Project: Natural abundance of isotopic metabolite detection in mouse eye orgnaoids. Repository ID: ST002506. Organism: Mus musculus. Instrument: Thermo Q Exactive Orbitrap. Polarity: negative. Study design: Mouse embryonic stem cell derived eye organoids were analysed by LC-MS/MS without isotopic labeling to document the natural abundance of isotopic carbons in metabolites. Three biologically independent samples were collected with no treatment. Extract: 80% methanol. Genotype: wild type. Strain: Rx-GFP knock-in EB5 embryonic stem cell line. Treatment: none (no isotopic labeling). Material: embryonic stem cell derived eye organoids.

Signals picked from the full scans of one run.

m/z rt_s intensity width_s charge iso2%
152.0717 470 7.8e4 29 - -
130.0781 471 4.5e5 29 - -
130.0981 471 3.5e5 32 - -
151.0612 471 3.4e5 29 - -
253.2171 471 1.3e5 40 - -
88.0045 471 1.1e5 31 - -
88.9594 471 8.2e4 13 - -
157.0255 473 2.6e5 16 - -
72.0455 473 1.7e5 13 - -
130.2016 473 1.2e5 10 - -
98.0255 475 3.6e5 23 - -
129.0325 475 2.1e5 15 - -
84.0459 475 1.8e5 13 - -
149.0416 475 1.2e5 23 - -
89.0898 475 1.0e5 16 - -
269.2121 475 8.5e4 54 - -
144.0665 476 2.1e5 214 - -
138.0560 476 1.6e5 48 - -
156.1027 476 1.1e5 26 - -
190.9487 476 9.6e4 26 - -
127.0762 476 7.7e4 11 - -
95.0256 476 7.4e4 21 - -
203.0292 476 5.2e4 16 - -
201.0379 476 4.9e4 16 - -
64.7291 476 4.5e4 16 - -
129.9302 478 4.8e5 11 - -
257.0779 478 2.7e5 8 - -
130.0655 478 2.0e5 36 - -
185.9939 478 1.7e5 18 - -
126.0562 478 1.6e5 26 - -
131.0505 478 1.4e5 31 - -
88.8490 478 1.3e5 46 - -
89.0408 478 1.3e5 40 - -
144.1031 478 1.2e5 10 - -
147.0450 478 1.1e5 18 - -
131.1317 478 9.8e4 13 - -
157.0870 478 8.9e4 29 - -
92.1277 478 8.6e4 18 - -
130.1184 478 8.2e4 13 - -
299.0684 478 6.8e4 15 - -
